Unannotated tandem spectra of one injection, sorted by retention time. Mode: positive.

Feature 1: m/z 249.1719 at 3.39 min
| m/z | rel. int. |
|---|---|
| 109.066 | 52 |
| 117.092 | 65 |
| 129.993 | 36 |
| 161.094 | 38 |
| 163.114 | 48 |
| 170.021 | 36 |
| 171.112 | 46 |
| 173.049 | 59 |
| 176.078 | 42 |
| 182.080 | 36 |
| 189.002 | 38 |
| 190.060 | 42 |
| 192.109 | 38 |
| 203.046 | 39 |
| 204.155 | 36 |
| 237.129 | 41 |
| 247.087 | 55 |
| 247.128 | 100 |

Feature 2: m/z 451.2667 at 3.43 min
| m/z | rel. int. |
|---|---|
| 101.061 | 8 |
| 111.044 | 24 |
| 113.057 | 8 |
| 127.072 | 8 |
| 155.070 | 21 |
| 173.080 | 31 |
| 199.097 | 8 |
| 217.107 | 100 |
| 218.110 | 17 |
| 261.136 | 20 |
| 323.167 | 10 |
| 345.155 | 14 |
| 389.181 | 9 |
| 390.185 | 8 |
| 433.205 | 52 |
| 434.207 | 17 |
| 449.207 | 8 |
| 451.265 | 12 |

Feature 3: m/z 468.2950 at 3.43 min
| m/z | rel. int. |
|---|---|
| 111.043 | 23 |
| 155.069 | 15 |
| 163.025 | 12 |
| 173.080 | 26 |
| 174.081 | 16 |
| 217.106 | 100 |
| 218.111 | 18 |
| 261.133 | 30 |
| 262.133 | 13 |
| 267.153 | 18 |
| 323.168 | 20 |
| 345.151 | 22 |
| 389.176 | 26 |
| 433.205 | 72 |
| 434.209 | 32 |
| 451.210 | 17 |
| 452.223 | 15 |
| 465.225 | 14 |

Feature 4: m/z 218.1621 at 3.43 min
| m/z | rel. int. |
|---|---|
| 102.064 | 5 |
| 111.044 | 36 |
| 129.055 | 25 |
| 130.057 | 6 |
| 183.102 | 4 |
| 201.112 | 100 |
| 202.112 | 11 |
| 203.025 | 5 |

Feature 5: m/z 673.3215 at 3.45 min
| m/z | rel. int. |
|---|---|
| 95.050 | 5 |
| 122.038 | 5 |
| 125.058 | 6 |
| 127.078 | 6 |
| 137.059 | 9 |
| 140.047 | 6 |
| 151.039 | 38 |
| 153.054 | 5 |
| 181.050 | 100 |
| 182.051 | 11 |
| 199.061 | 11 |
| 237.162 | 6 |
| 313.092 | 13 |
| 325.095 | 7 |
| 327.167 | 7 |
| 331.153 | 15 |
| 343.102 | 26 |
| 421.158 | 8 |

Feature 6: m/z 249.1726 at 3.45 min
| m/z | rel. int. |
|---|---|
| 115.059 | 51 |
| 116.064 | 96 |
| 123.116 | 47 |
| 149.063 | 58 |
| 150.077 | 51 |
| 153.123 | 100 |
| 178.996 | 49 |
| 187.115 | 49 |
| 196.973 | 51 |
| 206.023 | 49 |
| 209.125 | 51 |
| 214.169 | 51 |
| 216.059 | 60 |
| 216.106 | 53 |
| 217.102 | 60 |
| 229.090 | 60 |
| 233.080 | 56 |
| 233.149 | 87 |

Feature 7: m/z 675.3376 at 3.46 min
| m/z | rel. int. |
|---|---|
| 105.069 | 5 |
| 125.059 | 6 |
| 133.064 | 5 |
| 137.060 | 15 |
| 151.039 | 100 |
| 152.042 | 16 |
| 169.049 | 22 |
| 181.048 | 12 |
| 277.067 | 5 |
| 295.081 | 9 |
| 313.091 | 88 |
| 314.094 | 23 |
| 327.161 | 12 |
| 337.105 | 10 |
| 343.101 | 7 |
| 345.169 | 8 |
| 365.134 | 17 |
| 365.194 | 5 |

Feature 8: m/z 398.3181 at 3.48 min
| m/z | rel. int. |
|---|---|
| 103.074 | 100 |
| 129.092 | 67 |
| 133.084 | 37 |
| 147.102 | 84 |
| 157.087 | 28 |
| 173.118 | 32 |
| 174.127 | 38 |
| 191.126 | 35 |
| 226.105 | 28 |
| 233.079 | 27 |
| 235.169 | 60 |
| 236.175 | 52 |
| 237.113 | 39 |
| 279.031 | 27 |
| 363.675 | 27 |
| 365.203 | 30 |
| 381.246 | 65 |
| 382.248 | 34 |

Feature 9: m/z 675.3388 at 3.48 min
| m/z | rel. int. |
|---|---|
| 105.031 | 20 |
| 107.086 | 13 |
| 123.042 | 17 |
| 131.084 | 14 |
| 151.040 | 100 |
| 153.088 | 16 |
| 163.075 | 30 |
| 169.045 | 15 |
| 313.089 | 73 |
| 314.092 | 18 |
| 335.185 | 15 |
| 337.105 | 19 |
| 343.101 | 16 |
| 365.137 | 80 |
| 365.195 | 16 |
| 415.226 | 14 |
| 556.230 | 15 |
| 581.225 | 14 |

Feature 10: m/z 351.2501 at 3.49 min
| m/z | rel. int. |
|---|---|
| 85.033 | 27 |
| 105.030 | 19 |
| 117.053 | 21 |
| 157.092 | 19 |
| 160.086 | 25 |
| 161.092 | 21 |
| 166.089 | 20 |
| 195.071 | 20 |
| 213.097 | 26 |
| 265.027 | 24 |
| 295.050 | 31 |
| 306.027 | 20 |
| 315.184 | 20 |
| 317.106 | 25 |
| 331.172 | 20 |
| 333.200 | 32 |
| 349.162 | 47 |
| 349.199 | 100 |

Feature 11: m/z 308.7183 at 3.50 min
| m/z | rel. int. |
|---|---|
| 107.084 | 24 |
| 162.019 | 24 |
| 193.116 | 24 |
| 220.167 | 78 |
| 242.080 | 25 |
| 245.043 | 33 |
| 251.101 | 100 |
| 257.170 | 42 |
| 265.140 | 46 |
| 275.195 | 30 |
| 286.075 | 52 |
| 291.197 | 53 |
| 292.191 | 30 |
| 293.210 | 40 |
| 299.678 | 47 |
| 300.176 | 27 |
| 307.150 | 78 |
| 307.183 | 38 |

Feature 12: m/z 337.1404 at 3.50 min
| m/z | rel. int. |
|---|---|
| 104.999 | 8 |
| 111.047 | 8 |
| 115.048 | 8 |
| 121.104 | 15 |
| 137.055 | 8 |
| 137.094 | 8 |
| 145.102 | 8 |
| 149.092 | 11 |
| 165.093 | 8 |
| 167.071 | 8 |
| 187.113 | 8 |
| 193.116 | 8 |
| 201.130 | 7 |
| 258.082 | 9 |
| 262.067 | 8 |
| 283.091 | 9 |
| 335.182 | 100 |
| 335.222 | 10 |

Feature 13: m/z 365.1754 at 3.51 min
| m/z | rel. int. |
|---|---|
| 105.071 | 39 |
| 109.099 | 60 |
| 110.974 | 39 |
| 129.071 | 39 |
| 159.054 | 39 |
| 161.064 | 41 |
| 180.076 | 44 |
| 195.102 | 64 |
| 200.100 | 74 |
| 202.092 | 41 |
| 220.090 | 39 |
| 223.093 | 43 |
| 247.087 | 60 |
| 297.188 | 40 |
| 315.200 | 100 |
| 347.187 | 49 |
| 363.178 | 90 |
| 363.214 | 44 |

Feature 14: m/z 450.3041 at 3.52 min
| m/z | rel. int. |
|---|---|
| 109.102 | 61 |
| 147.118 | 57 |
| 211.063 | 53 |
| 233.082 | 96 |
| 241.104 | 56 |
| 247.083 | 100 |
| 249.145 | 57 |
| 253.044 | 44 |
| 260.123 | 44 |
| 267.162 | 74 |
| 269.138 | 64 |
| 278.144 | 63 |
| 325.193 | 43 |
| 334.098 | 49 |
| 337.684 | 53 |
| 413.289 | 46 |
| 425.166 | 50 |
| 447.193 | 60 |

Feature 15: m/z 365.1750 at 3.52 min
| m/z | rel. int. |
|---|---|
| 105.035 | 100 |
| 124.046 | 52 |
| 153.095 | 52 |
| 181.086 | 59 |
| 183.102 | 54 |
| 184.065 | 52 |
| 186.110 | 52 |
| 191.068 | 54 |
| 193.119 | 87 |
| 200.104 | 54 |
| 212.111 | 59 |
| 243.100 | 80 |
| 245.084 | 54 |
| 274.147 | 67 |
| 345.169 | 59 |
| 349.198 | 65 |
| 362.701 | 54 |
| 363.177 | 94 |

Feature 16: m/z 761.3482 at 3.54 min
| m/z | rel. int. |
|---|---|
| 140.050 | 11 |
| 153.054 | 9 |
| 153.085 | 7 |
| 155.070 | 6 |
| 167.072 | 11 |
| 173.057 | 6 |
| 181.049 | 100 |
| 199.056 | 8 |
| 205.086 | 6 |
| 221.125 | 6 |
| 266.107 | 6 |
| 307.080 | 5 |
| 325.090 | 7 |
| 331.197 | 6 |
| 343.102 | 39 |
| 344.110 | 14 |
| 401.158 | 24 |
| 402.163 | 6 |

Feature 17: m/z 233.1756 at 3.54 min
| m/z | rel. int. |
|---|---|
| 106.034 | 32 |
| 109.099 | 29 |
| 124.044 | 28 |
| 133.052 | 39 |
| 142.060 | 56 |
| 155.070 | 44 |
| 161.091 | 29 |
| 167.068 | 32 |
| 173.081 | 44 |
| 175.148 | 34 |
| 183.071 | 29 |
| 185.081 | 40 |
| 189.111 | 29 |
| 193.124 | 29 |
| 195.097 | 54 |
| 199.175 | 28 |
| 201.073 | 33 |
| 217.105 | 100 |

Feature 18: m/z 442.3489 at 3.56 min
| m/z | rel. int. |
|---|---|
| 95.048 | 60 |
| 103.074 | 73 |
| 105.068 | 67 |
| 123.043 | 50 |
| 129.089 | 88 |
| 133.012 | 33 |
| 133.085 | 54 |
| 147.100 | 86 |
| 173.118 | 62 |
| 174.117 | 31 |
| 191.125 | 43 |
| 221.137 | 38 |
| 232.089 | 32 |
| 233.074 | 100 |
| 233.149 | 36 |
| 349.175 | 31 |
| 408.242 | 32 |
| 425.272 | 58 |

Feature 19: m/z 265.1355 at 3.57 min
| m/z | rel. int. |
|---|---|
| 102.046 | 16 |
| 115.053 | 24 |
| 117.069 | 9 |
| 128.061 | 12 |
| 145.065 | 22 |
| 147.045 | 14 |
| 155.060 | 16 |
| 173.060 | 59 |
| 174.063 | 9 |
| 190.061 | 52 |
| 203.071 | 26 |
| 205.085 | 100 |
| 216.149 | 11 |
| 217.086 | 37 |
| 218.091 | 10 |
| 229.124 | 10 |
| 231.140 | 10 |
| 235.098 | 13 |

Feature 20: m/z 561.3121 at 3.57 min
| m/z | rel. int. |
|---|---|
| 121.062 | 65 |
| 145.073 | 81 |
| 161.056 | 68 |
| 185.062 | 62 |
| 203.066 | 65 |
| 253.073 | 68 |
| 261.151 | 73 |
| 321.178 | 73 |
| 337.105 | 100 |
| 369.082 | 70 |
| 433.230 | 70 |
| 478.037 | 70 |
| 480.483 | 73 |
| 482.110 | 73 |
| 506.356 | 89 |
| 519.270 | 76 |
| 546.654 | 76 |
| 554.969 | 81 |

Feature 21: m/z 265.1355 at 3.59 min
| m/z | rel. int. |
|---|---|
| 91.055 | 7 |
| 102.049 | 10 |
| 115.052 | 9 |
| 116.064 | 9 |
| 147.042 | 6 |
| 162.023 | 10 |
| 173.060 | 32 |
| 174.062 | 12 |
| 175.041 | 9 |
| 190.063 | 22 |
| 191.067 | 9 |
| 203.070 | 14 |
| 205.087 | 100 |
| 206.091 | 14 |
| 216.147 | 8 |
| 217.086 | 26 |
| 223.096 | 10 |
| 235.096 | 8 |

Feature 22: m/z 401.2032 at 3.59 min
| m/z | rel. int. |
|---|---|
| 156.055 | 53 |
| 167.072 | 100 |
| 193.086 | 36 |
| 205.082 | 42 |
| 207.064 | 43 |
| 217.085 | 83 |
| 242.084 | 40 |
| 245.136 | 73 |
| 247.100 | 41 |
| 248.078 | 43 |
| 263.071 | 44 |
| 319.093 | 40 |
| 323.126 | 53 |
| 330.106 | 61 |
| 351.125 | 41 |
| 383.147 | 82 |
| 399.199 | 94 |
| 399.303 | 41 |

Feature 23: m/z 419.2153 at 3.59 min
| m/z | rel. int. |
|---|---|
| 115.054 | 18 |
| 145.066 | 18 |
| 155.059 | 17 |
| 167.070 | 41 |
| 173.059 | 29 |
| 190.062 | 28 |
| 205.085 | 100 |
| 206.091 | 23 |
| 217.085 | 51 |
| 218.089 | 17 |
| 235.096 | 57 |
| 236.101 | 17 |
| 247.098 | 19 |
| 265.105 | 39 |
| 331.115 | 21 |
| 383.151 | 36 |
| 384.154 | 18 |
| 401.160 | 19 |

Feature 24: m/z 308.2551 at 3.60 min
| m/z | rel. int. |
|---|---|
| 95.085 | 25 |
| 117.025 | 20 |
| 122.060 | 100 |
| 123.066 | 66 |
| 133.090 | 20 |
| 135.073 | 22 |
| 136.080 | 20 |
| 137.084 | 39 |
| 141.076 | 26 |
| 151.073 | 20 |
| 162.093 | 21 |
| 179.127 | 47 |
| 187.151 | 34 |
| 192.137 | 22 |
| 240.077 | 21 |
| 251.100 | 35 |
| 290.206 | 32 |
| 291.205 | 35 |

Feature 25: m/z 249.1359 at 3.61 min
| m/z | rel. int. |
|---|---|
| 107.086 | 86 |
| 108.057 | 71 |
| 115.961 | 82 |
| 123.081 | 71 |
| 137.094 | 71 |
| 144.055 | 86 |
| 145.097 | 71 |
| 146.066 | 75 |
| 153.130 | 71 |
| 156.082 | 86 |
| 167.076 | 86 |
| 192.032 | 82 |
| 200.130 | 96 |
| 207.116 | 100 |
| 213.181 | 86 |
| 225.040 | 86 |
| 233.127 | 82 |
| 239.111 | 79 |

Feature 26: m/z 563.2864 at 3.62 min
| m/z | rel. int. |
|---|---|
| 95.085 | 8 |
| 113.097 | 6 |
| 133.087 | 5 |
| 165.093 | 6 |
| 249.110 | 34 |
| 250.113 | 7 |
| 254.169 | 7 |
| 309.184 | 6 |
| 335.182 | 11 |
| 337.102 | 100 |
| 338.104 | 26 |
| 339.109 | 7 |
| 339.169 | 10 |
| 365.131 | 7 |
| 426.117 | 5 |
| 459.502 | 6 |
| 466.668 | 6 |
| 546.877 | 5 |

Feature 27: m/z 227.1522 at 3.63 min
| m/z | rel. int. |
|---|---|
| 95.084 | 13 |
| 99.042 | 20 |
| 105.032 | 14 |
| 107.085 | 27 |
| 109.099 | 18 |
| 121.100 | 21 |
| 135.117 | 56 |
| 136.123 | 14 |
| 145.101 | 14 |
| 149.059 | 51 |
| 151.108 | 12 |
| 163.110 | 100 |
| 164.115 | 23 |
| 180.135 | 13 |
| 181.122 | 39 |
| 181.956 | 18 |
| 191.141 | 12 |
| 209.117 | 74 |

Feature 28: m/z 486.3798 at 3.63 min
| m/z | rel. int. |
|---|---|
| 103.075 | 69 |
| 129.091 | 77 |
| 147.103 | 100 |
| 173.115 | 71 |
| 177.115 | 44 |
| 207.109 | 44 |
| 244.126 | 42 |
| 245.065 | 40 |
| 254.171 | 64 |
| 267.158 | 55 |
| 284.025 | 42 |
| 306.159 | 39 |
| 309.109 | 40 |
| 328.151 | 40 |
| 385.147 | 39 |
| 435.235 | 40 |
| 469.293 | 98 |
| 482.254 | 47 |

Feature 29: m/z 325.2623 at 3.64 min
| m/z | rel. int. |
|---|---|
| 91.053 | 21 |
| 105.071 | 14 |
| 133.100 | 15 |
| 135.081 | 23 |
| 184.103 | 14 |
| 187.091 | 13 |
| 203.105 | 14 |
| 233.165 | 100 |
| 234.169 | 30 |
| 236.061 | 14 |
| 240.154 | 14 |
| 267.161 | 14 |
| 267.270 | 20 |
| 283.174 | 14 |
| 285.278 | 25 |
| 291.196 | 24 |
| 296.133 | 14 |
| 309.170 | 16 |

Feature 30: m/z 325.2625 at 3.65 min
| m/z | rel. int. |
|---|---|
| 91.052 | 16 |
| 92.059 | 16 |
| 133.069 | 15 |
| 135.076 | 20 |
| 141.094 | 21 |
| 167.071 | 14 |
| 179.104 | 14 |
| 181.089 | 18 |
| 192.125 | 14 |
| 195.122 | 19 |
| 215.181 | 14 |
| 233.165 | 100 |
| 234.170 | 16 |
| 285.276 | 21 |
| 289.181 | 23 |
| 291.189 | 19 |
| 303.298 | 16 |
| 323.179 | 30 |

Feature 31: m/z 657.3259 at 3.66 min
| m/z | rel. int. |
|---|---|
| 107.051 | 5 |
| 133.065 | 6 |
| 140.047 | 7 |
| 177.089 | 6 |
| 181.049 | 100 |
| 181.108 | 6 |
| 182.051 | 12 |
| 199.061 | 11 |
| 283.079 | 6 |
| 297.148 | 8 |
| 321.153 | 12 |
| 322.154 | 5 |
| 339.157 | 7 |
| 340.161 | 6 |
| 343.100 | 36 |
| 501.309 | 6 |
| 540.595 | 5 |
| 655.399 | 6 |

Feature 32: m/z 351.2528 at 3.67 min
| m/z | rel. int. |
|---|---|
| 110.980 | 20 |
| 151.112 | 25 |
| 165.131 | 20 |
| 166.098 | 20 |
| 191.145 | 33 |
| 213.120 | 30 |
| 227.091 | 19 |
| 261.149 | 21 |
| 265.211 | 19 |
| 271.062 | 20 |
| 271.098 | 20 |
| 278.182 | 20 |
| 289.170 | 30 |
| 290.224 | 20 |
| 305.044 | 20 |
| 335.219 | 28 |
| 348.184 | 21 |
| 349.196 | 100 |

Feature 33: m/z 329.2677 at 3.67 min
| m/z | rel. int. |
|---|---|
| 105.033 | 37 |
| 107.090 | 10 |
| 125.094 | 22 |
| 149.058 | 100 |
| 155.101 | 14 |
| 159.122 | 10 |
| 160.053 | 11 |
| 175.109 | 17 |
| 189.122 | 12 |
| 211.165 | 18 |
| 242.142 | 11 |
| 261.180 | 11 |
| 275.201 | 18 |
| 279.194 | 25 |
| 287.125 | 16 |
| 291.199 | 12 |
| 295.191 | 19 |
| 311.222 | 12 |

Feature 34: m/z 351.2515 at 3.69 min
| m/z | rel. int. |
|---|---|
| 112.091 | 15 |
| 121.100 | 14 |
| 129.047 | 14 |
| 132.082 | 15 |
| 135.081 | 14 |
| 153.091 | 15 |
| 197.133 | 19 |
| 199.147 | 14 |
| 263.099 | 19 |
| 270.061 | 15 |
| 271.203 | 19 |
| 315.197 | 28 |
| 317.213 | 19 |
| 331.193 | 16 |
| 333.207 | 16 |
| 335.229 | 19 |
| 349.166 | 42 |
| 349.197 | 100 |

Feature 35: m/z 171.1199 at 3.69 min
| m/z | rel. int. |
|---|---|
| 95.084 | 24 |
| 97.030 | 6 |
| 101.059 | 6 |
| 109.101 | 31 |
| 111.044 | 8 |
| 111.081 | 5 |
| 113.061 | 12 |
| 116.047 | 5 |
| 117.073 | 9 |
| 119.086 | 25 |
| 128.112 | 5 |
| 135.081 | 18 |
| 135.113 | 5 |
| 136.929 | 5 |
| 137.096 | 32 |
| 153.093 | 7 |
| 155.106 | 100 |
| 156.112 | 13 |

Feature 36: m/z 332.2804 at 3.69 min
| m/z | rel. int. |
|---|---|
| 96.022 | 6 |
| 105.033 | 18 |
| 109.066 | 6 |
| 139.136 | 6 |
| 149.060 | 100 |
| 150.063 | 17 |
| 155.104 | 9 |
| 167.069 | 7 |
| 176.873 | 6 |
| 219.062 | 7 |
| 244.092 | 6 |
| 248.125 | 6 |
| 251.093 | 7 |
| 255.120 | 7 |
| 279.195 | 15 |
| 295.185 | 8 |
| 315.186 | 7 |
| 330.225 | 16 |

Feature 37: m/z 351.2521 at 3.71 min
| m/z | rel. int. |
|---|---|
| 113.061 | 13 |
| 119.088 | 14 |
| 127.041 | 14 |
| 133.103 | 14 |
| 155.109 | 14 |
| 167.107 | 15 |
| 181.084 | 13 |
| 193.207 | 15 |
| 195.096 | 37 |
| 197.139 | 16 |
| 205.134 | 14 |
| 209.154 | 15 |
| 243.105 | 14 |
| 258.107 | 14 |
| 283.094 | 15 |
| 317.214 | 20 |
| 349.167 | 17 |
| 349.197 | 100 |

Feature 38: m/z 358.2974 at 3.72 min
| m/z | rel. int. |
|---|---|
| 95.048 | 6 |
| 105.033 | 39 |
| 129.058 | 6 |
| 153.071 | 7 |
| 163.075 | 100 |
| 164.079 | 14 |
| 176.060 | 6 |
| 179.068 | 6 |
| 197.150 | 14 |
| 223.100 | 7 |
| 257.089 | 6 |
| 269.192 | 8 |
| 279.101 | 6 |
| 323.185 | 8 |
| 325.200 | 8 |
| 326.651 | 6 |
| 329.103 | 20 |
| 333.137 | 12 |

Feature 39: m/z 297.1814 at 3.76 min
| m/z | rel. int. |
|---|---|
| 123.079 | 22 |
| 127.113 | 20 |
| 153.068 | 20 |
| 190.075 | 29 |
| 191.108 | 26 |
| 194.072 | 19 |
| 197.063 | 33 |
| 209.117 | 53 |
| 211.074 | 33 |
| 223.075 | 25 |
| 237.090 | 81 |
| 238.090 | 38 |
| 251.105 | 25 |
| 261.125 | 27 |
| 261.185 | 22 |
| 277.180 | 20 |
| 279.137 | 100 |
| 295.191 | 27 |

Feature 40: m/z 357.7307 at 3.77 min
| m/z | rel. int. |
|---|---|
| 104.104 | 17 |
| 105.035 | 28 |
| 157.080 | 16 |
| 163.076 | 100 |
| 164.083 | 15 |
| 167.148 | 10 |
| 169.088 | 10 |
| 187.102 | 10 |
| 213.112 | 10 |
| 237.090 | 17 |
| 269.189 | 11 |
| 321.162 | 15 |
| 339.184 | 17 |
| 339.224 | 13 |
| 343.154 | 22 |
| 343.202 | 13 |
| 348.691 | 11 |
| 355.279 | 12 |

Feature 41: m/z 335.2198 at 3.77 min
| m/z | rel. int. |
|---|---|
| 98.972 | 42 |
| 105.033 | 72 |
| 105.068 | 49 |
| 106.037 | 63 |
| 107.038 | 40 |
| 121.064 | 58 |
| 123.079 | 44 |
| 126.059 | 44 |
| 149.058 | 100 |
| 151.070 | 75 |
| 153.007 | 47 |
| 166.082 | 44 |
| 167.112 | 47 |
| 217.159 | 44 |
| 237.113 | 67 |
| 252.112 | 47 |
| 290.268 | 46 |
| 318.225 | 72 |

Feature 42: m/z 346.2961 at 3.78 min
| m/z | rel. int. |
|---|---|
| 105.033 | 12 |
| 127.111 | 12 |
| 151.112 | 9 |
| 155.107 | 16 |
| 163.076 | 25 |
| 165.128 | 10 |
| 169.123 | 10 |
| 173.117 | 9 |
| 193.159 | 32 |
| 209.113 | 8 |
| 211.169 | 52 |
| 212.171 | 10 |
| 275.201 | 25 |
| 293.211 | 57 |
| 303.083 | 12 |
| 311.221 | 100 |
| 312.225 | 17 |
| 321.101 | 12 |

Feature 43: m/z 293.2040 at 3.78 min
| m/z | rel. int. |
|---|---|
| 109.103 | 43 |
| 127.113 | 53 |
| 133.100 | 52 |
| 155.084 | 30 |
| 155.108 | 41 |
| 171.123 | 30 |
| 175.149 | 49 |
| 181.122 | 34 |
| 193.157 | 46 |
| 209.118 | 99 |
| 211.167 | 37 |
| 212.091 | 33 |
| 247.167 | 40 |
| 260.114 | 32 |
| 275.155 | 47 |
| 277.148 | 46 |
| 277.193 | 50 |
| 291.158 | 100 |

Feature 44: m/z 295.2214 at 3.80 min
| m/z | rel. int. |
|---|---|
| 121.098 | 10 |
| 125.059 | 14 |
| 125.094 | 10 |
| 127.113 | 12 |
| 152.120 | 9 |
| 155.106 | 22 |
| 175.147 | 12 |
| 191.106 | 22 |
| 193.156 | 10 |
| 209.117 | 100 |
| 210.120 | 26 |
| 257.243 | 10 |
| 259.169 | 9 |
| 275.194 | 13 |
| 277.144 | 16 |
| 278.185 | 17 |
| 279.137 | 13 |
| 293.172 | 44 |

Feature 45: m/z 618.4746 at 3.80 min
| m/z | rel. int. |
|---|---|
| 103.077 | 78 |
| 105.071 | 83 |
| 133.101 | 95 |
| 179.105 | 80 |
| 195.099 | 68 |
| 235.155 | 100 |
| 307.194 | 68 |
| 352.061 | 66 |
| 365.138 | 71 |
| 380.886 | 78 |
| 397.754 | 80 |
| 419.926 | 68 |
| 469.921 | 71 |
| 504.318 | 66 |
| 505.323 | 68 |
| 524.846 | 73 |
| 549.707 | 73 |
| 601.381 | 83 |

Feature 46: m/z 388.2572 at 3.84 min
| m/z | rel. int. |
|---|---|
| 91.054 | 11 |
| 93.068 | 12 |
| 105.034 | 37 |
| 123.043 | 16 |
| 141.031 | 13 |
| 151.112 | 35 |
| 165.125 | 15 |
| 195.102 | 12 |
| 217.142 | 21 |
| 231.119 | 15 |
| 231.177 | 12 |
| 245.137 | 12 |
| 249.185 | 96 |
| 250.187 | 12 |
| 267.194 | 100 |
| 355.171 | 14 |
| 355.207 | 12 |
| 373.222 | 28 |

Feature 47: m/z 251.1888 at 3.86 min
| m/z | rel. int. |
|---|---|
| 105.034 | 32 |
| 105.071 | 29 |
| 121.064 | 25 |
| 125.058 | 27 |
| 141.019 | 26 |
| 167.130 | 31 |
| 172.073 | 31 |
| 179.072 | 27 |
| 192.115 | 32 |
| 197.137 | 25 |
| 204.087 | 27 |
| 215.122 | 27 |
| 228.102 | 25 |
| 231.111 | 43 |
| 233.044 | 27 |
| 233.153 | 26 |
| 235.172 | 25 |
| 249.146 | 100 |

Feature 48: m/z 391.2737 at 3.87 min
| m/z | rel. int. |
|---|---|
| 125.095 | 6 |
| 141.094 | 7 |
| 149.095 | 7 |
| 157.085 | 15 |
| 203.125 | 8 |
| 213.112 | 17 |
| 217.143 | 23 |
| 218.144 | 5 |
| 227.127 | 6 |
| 231.122 | 32 |
| 233.074 | 5 |
| 245.141 | 9 |
| 262.119 | 13 |
| 355.212 | 16 |
| 356.217 | 10 |
| 373.222 | 100 |
| 374.224 | 28 |
| 389.193 | 11 |

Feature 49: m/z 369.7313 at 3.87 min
| m/z | rel. int. |
|---|---|
| 104.108 | 38 |
| 120.084 | 31 |
| 124.998 | 25 |
| 125.094 | 23 |
| 162.021 | 43 |
| 184.072 | 100 |
| 209.114 | 32 |
| 271.720 | 30 |
| 281.170 | 65 |
| 305.686 | 23 |
| 327.103 | 23 |
| 335.132 | 23 |
| 355.213 | 29 |
| 361.182 | 32 |
| 361.689 | 25 |
| 362.193 | 28 |
| 367.207 | 43 |
| 368.216 | 40 |

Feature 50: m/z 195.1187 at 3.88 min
| m/z | rel. int. |
|---|---|
| 86.920 | 5 |
| 105.033 | 100 |
| 105.069 | 11 |
| 106.037 | 8 |
| 111.079 | 5 |
| 119.083 | 6 |
| 123.043 | 19 |
| 135.116 | 16 |
| 137.101 | 5 |
| 142.079 | 5 |
| 143.071 | 6 |
| 149.095 | 5 |
| 149.139 | 6 |
| 152.079 | 10 |
| 175.146 | 20 |
| 177.093 | 16 |
| 184.090 | 5 |
| 193.155 | 8 |

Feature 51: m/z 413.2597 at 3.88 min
| m/z | rel. int. |
|---|---|
| 91.052 | 35 |
| 97.106 | 23 |
| 122.108 | 20 |
| 147.010 | 20 |
| 171.018 | 22 |
| 185.114 | 29 |
| 187.083 | 21 |
| 191.068 | 30 |
| 217.080 | 30 |
| 271.160 | 21 |
| 275.129 | 21 |
| 351.143 | 56 |
| 360.259 | 21 |
| 361.239 | 26 |
| 381.231 | 31 |
| 382.168 | 22 |
| 411.160 | 100 |
| 411.244 | 27 |

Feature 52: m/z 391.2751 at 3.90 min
| m/z | rel. int. |
|---|---|
| 110.106 | 10 |
| 111.094 | 10 |
| 121.069 | 10 |
| 171.100 | 17 |
| 203.125 | 16 |
| 217.140 | 15 |
| 227.129 | 17 |
| 233.193 | 18 |
| 242.090 | 10 |
| 245.137 | 43 |
| 246.141 | 22 |
| 251.199 | 68 |
| 252.204 | 13 |
| 269.209 | 43 |
| 355.209 | 21 |
| 356.220 | 16 |
| 370.226 | 15 |
| 373.221 | 100 |

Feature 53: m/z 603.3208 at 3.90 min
| m/z | rel. int. |
|---|---|
| 261.112 | 26 |
| 337.103 | 4 |
| 365.135 | 100 |
| 366.139 | 29 |
| 367.145 | 6 |

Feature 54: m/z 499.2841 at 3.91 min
| m/z | rel. int. |
|---|---|
| 183.100 | 6 |
| 215.064 | 4 |
| 259.095 | 14 |
| 261.109 | 100 |
| 262.111 | 20 |
| 263.119 | 7 |
| 311.158 | 4 |
| 337.101 | 5 |
| 434.991 | 4 |
| 483.289 | 6 |

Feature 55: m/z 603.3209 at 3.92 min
| m/z | rel. int. |
|---|---|
| 177.098 | 6 |
| 201.127 | 6 |
| 225.070 | 7 |
| 251.154 | 6 |
| 261.110 | 15 |
| 292.232 | 7 |
| 309.109 | 6 |
| 336.181 | 6 |
| 342.215 | 6 |
| 357.115 | 6 |
| 365.136 | 100 |
| 366.135 | 29 |
| 367.743 | 6 |
| 400.721 | 6 |
| 454.258 | 6 |
| 473.964 | 6 |
| 486.270 | 6 |
| 508.035 | 6 |

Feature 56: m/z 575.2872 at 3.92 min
| m/z | rel. int. |
|---|---|
| 137.063 | 9 |
| 190.124 | 10 |
| 208.083 | 10 |
| 225.148 | 9 |
| 249.119 | 9 |
| 251.213 | 9 |
| 258.142 | 9 |
| 261.111 | 16 |
| 299.172 | 10 |
| 305.214 | 9 |
| 319.195 | 10 |
| 335.183 | 11 |
| 337.104 | 100 |
| 338.106 | 26 |
| 365.139 | 39 |
| 366.139 | 13 |
| 403.193 | 14 |
| 489.331 | 10 |

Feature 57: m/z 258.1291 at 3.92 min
| m/z | rel. int. |
|---|---|
| 105.032 | 42 |
| 109.066 | 28 |
| 117.060 | 15 |
| 155.000 | 16 |
| 163.075 | 100 |
| 176.083 | 19 |
| 179.001 | 15 |
| 180.180 | 16 |
| 216.123 | 17 |
| 217.084 | 22 |
| 219.095 | 17 |
| 220.128 | 15 |
| 227.169 | 15 |
| 236.119 | 16 |
| 239.132 | 33 |
| 240.133 | 35 |
| 241.138 | 21 |
| 250.099 | 17 |

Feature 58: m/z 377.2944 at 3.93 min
| m/z | rel. int. |
|---|---|
| 105.030 | 9 |
| 123.043 | 9 |
| 125.096 | 31 |
| 127.105 | 10 |
| 143.104 | 18 |
| 165.126 | 11 |
| 215.177 | 9 |
| 217.141 | 51 |
| 218.146 | 15 |
| 220.043 | 8 |
| 221.153 | 11 |
| 275.205 | 10 |
| 341.196 | 9 |
| 359.243 | 100 |
| 360.246 | 33 |
| 361.249 | 9 |
| 362.209 | 8 |
| 375.188 | 11 |

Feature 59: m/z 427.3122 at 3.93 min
| m/z | rel. int. |
|---|---|
| 143.103 | 57 |
| 151.076 | 61 |
| 177.908 | 52 |
| 205.088 | 56 |
| 233.078 | 78 |
| 275.128 | 61 |
| 291.193 | 100 |
| 302.189 | 50 |
| 330.193 | 63 |
| 351.136 | 52 |
| 375.252 | 96 |
| 391.247 | 56 |
| 393.216 | 59 |
| 409.259 | 67 |
| 412.277 | 72 |
| 413.258 | 67 |
| 425.214 | 61 |
| 425.250 | 57 |

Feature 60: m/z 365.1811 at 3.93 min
| m/z | rel. int. |
|---|---|
| 95.029 | 38 |
| 109.095 | 50 |
| 119.088 | 45 |
| 165.085 | 35 |
| 173.078 | 35 |
| 181.089 | 39 |
| 198.088 | 36 |
| 229.109 | 35 |
| 244.105 | 53 |
| 244.170 | 35 |
| 261.189 | 36 |
| 276.129 | 39 |
| 329.205 | 44 |
| 332.201 | 41 |
| 344.163 | 38 |
| 345.237 | 39 |
| 346.204 | 62 |
| 363.178 | 100 |

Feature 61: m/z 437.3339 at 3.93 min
| m/z | rel. int. |
|---|---|
| 119.084 | 16 |
| 121.066 | 19 |
| 165.121 | 16 |
| 174.097 | 21 |
| 225.154 | 16 |
| 245.090 | 16 |
| 263.834 | 16 |
| 271.173 | 21 |
| 289.178 | 16 |
| 293.134 | 18 |
| 295.188 | 16 |
| 307.085 | 19 |
| 333.133 | 17 |
| 403.133 | 24 |
| 413.041 | 17 |
| 429.695 | 19 |
| 435.235 | 100 |
| 435.268 | 94 |

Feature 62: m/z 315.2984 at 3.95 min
| m/z | rel. int. |
|---|---|
| 105.033 | 32 |
| 106.038 | 4 |
| 149.059 | 100 |
| 150.063 | 17 |
| 155.161 | 4 |
| 164.037 | 4 |
| 170.101 | 4 |
| 212.199 | 84 |
| 213.203 | 17 |
| 266.099 | 4 |
| 277.184 | 6 |
| 297.140 | 4 |

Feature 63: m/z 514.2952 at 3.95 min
| m/z | rel. int. |
|---|---|
| 111.047 | 8 |
| 155.070 | 10 |
| 173.077 | 12 |
| 175.050 | 11 |
| 217.107 | 23 |
| 218.109 | 7 |
| 219.076 | 25 |
| 220.078 | 9 |
| 261.134 | 17 |
| 278.142 | 7 |
| 281.113 | 34 |
| 282.117 | 8 |
| 323.171 | 17 |
| 391.151 | 12 |
| 392.149 | 8 |
| 435.189 | 9 |
| 497.216 | 100 |
| 498.216 | 26 |

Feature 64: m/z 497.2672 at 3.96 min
| m/z | rel. int. |
|---|---|
| 111.045 | 4 |
| 132.045 | 4 |
| 155.069 | 10 |
| 173.077 | 4 |
| 175.050 | 5 |
| 217.107 | 17 |
| 219.075 | 13 |
| 261.109 | 100 |
| 262.112 | 10 |
| 281.112 | 15 |
| 282.109 | 5 |
| 347.143 | 5 |
| 391.148 | 8 |
| 495.270 | 5 |

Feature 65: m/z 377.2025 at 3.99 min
| m/z | rel. int. |
|---|---|
| 105.033 | 9 |
| 258.100 | 100 |
| 259.102 | 8 |
| 277.073 | 5 |
| 295.084 | 11 |
| 313.096 | 5 |

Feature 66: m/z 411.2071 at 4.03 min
| m/z | rel. int. |
|---|---|
| 91.048 | 50 |
| 107.046 | 52 |
| 107.080 | 52 |
| 140.081 | 50 |
| 147.046 | 50 |
| 165.095 | 52 |
| 193.121 | 71 |
| 207.133 | 81 |
| 236.083 | 100 |
| 237.082 | 58 |
| 254.108 | 54 |
| 261.109 | 79 |
| 262.108 | 65 |
| 359.169 | 50 |
| 359.252 | 56 |
| 375.248 | 69 |
| 393.254 | 65 |
| 406.361 | 50 |

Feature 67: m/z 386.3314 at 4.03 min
| m/z | rel. int. |
|---|---|
| 100.990 | 37 |
| 139.115 | 37 |
| 141.127 | 51 |
| 155.068 | 75 |
| 173.110 | 37 |
| 183.099 | 42 |
| 217.106 | 100 |
| 227.133 | 59 |
| 236.084 | 66 |
| 246.066 | 38 |
| 261.133 | 48 |
| 267.288 | 37 |
| 293.174 | 42 |
| 345.151 | 71 |
| 351.218 | 85 |
| 352.210 | 55 |
| 367.198 | 44 |
| 371.208 | 58 |

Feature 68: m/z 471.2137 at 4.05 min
| m/z | rel. int. |
|---|---|
| 116.019 | 13 |
| 119.086 | 23 |
| 148.087 | 13 |
| 179.048 | 21 |
| 180.146 | 13 |
| 213.110 | 13 |
| 258.098 | 13 |
| 259.201 | 16 |
| 261.109 | 79 |
| 277.216 | 78 |
| 278.208 | 15 |
| 295.227 | 100 |
| 296.226 | 37 |
| 314.135 | 14 |
| 328.151 | 14 |
| 433.252 | 19 |
| 456.239 | 22 |
| 469.243 | 21 |

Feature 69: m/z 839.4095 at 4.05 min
| m/z | rel. int. |
|---|---|
| 107.046 | 53 |
| 130.072 | 44 |
| 131.086 | 47 |
| 133.103 | 47 |
| 143.083 | 49 |
| 221.116 | 45 |
| 227.136 | 45 |
| 229.118 | 47 |
| 247.132 | 60 |
| 251.079 | 59 |
| 255.055 | 43 |
| 273.064 | 68 |
| 315.190 | 41 |
| 361.117 | 62 |
| 489.174 | 45 |
| 559.343 | 46 |
| 569.122 | 100 |
| 571.120 | 66 |

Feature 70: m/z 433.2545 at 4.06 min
| m/z | rel. int. |
|---|---|
| 99.045 | 6 |
| 111.043 | 15 |
| 113.060 | 12 |
| 127.074 | 7 |
| 155.070 | 100 |
| 156.074 | 12 |
| 173.081 | 15 |
| 213.110 | 7 |
| 217.106 | 18 |
| 227.127 | 28 |
| 228.132 | 5 |
| 245.137 | 9 |
| 261.131 | 12 |
| 383.210 | 5 |
| 389.180 | 52 |
| 390.183 | 7 |
| 401.217 | 19 |
| 413.215 | 18 |

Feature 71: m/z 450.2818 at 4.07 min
| m/z | rel. int. |
|---|---|
| 111.042 | 8 |
| 127.077 | 6 |
| 155.069 | 12 |
| 227.129 | 10 |
| 236.082 | 4 |
| 413.215 | 14 |
| 414.221 | 5 |
| 433.206 | 100 |
| 434.210 | 23 |
| 435.209 | 6 |

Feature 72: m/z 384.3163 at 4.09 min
| m/z | rel. int. |
|---|---|
| 99.081 | 21 |
| 105.068 | 14 |
| 125.092 | 21 |
| 144.098 | 16 |
| 171.103 | 16 |
| 177.090 | 15 |
| 205.158 | 21 |
| 223.169 | 100 |
| 224.173 | 15 |
| 227.133 | 15 |
| 245.140 | 23 |
| 269.170 | 13 |
| 304.096 | 14 |
| 305.148 | 12 |
| 325.201 | 46 |
| 349.209 | 13 |
| 351.215 | 15 |
| 369.232 | 16 |

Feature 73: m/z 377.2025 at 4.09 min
| m/z | rel. int. |
|---|---|
| 105.032 | 10 |
| 125.058 | 6 |
| 160.989 | 6 |
| 163.078 | 7 |
| 179.001 | 6 |
| 197.014 | 9 |
| 256.163 | 6 |
| 258.101 | 100 |
| 259.103 | 7 |
| 260.095 | 7 |
| 263.098 | 7 |
| 277.074 | 11 |
| 278.080 | 6 |
| 280.115 | 6 |
| 289.124 | 7 |
| 295.083 | 11 |
| 375.181 | 8 |
| 375.214 | 8 |

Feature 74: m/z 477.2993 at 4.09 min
| m/z | rel. int. |
|---|---|
| 94.064 | 10 |
| 95.052 | 10 |
| 105.033 | 39 |
| 105.071 | 14 |
| 117.092 | 18 |
| 163.075 | 100 |
| 221.112 | 13 |
| 227.127 | 12 |
| 239.127 | 54 |
| 240.128 | 19 |
| 241.153 | 9 |
| 253.147 | 15 |
| 261.109 | 34 |
| 296.102 | 11 |
| 323.069 | 12 |
| 441.241 | 14 |
| 457.246 | 14 |
| 459.258 | 15 |

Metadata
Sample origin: Homo sapiens
MS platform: maXis
Material: skin swab
Data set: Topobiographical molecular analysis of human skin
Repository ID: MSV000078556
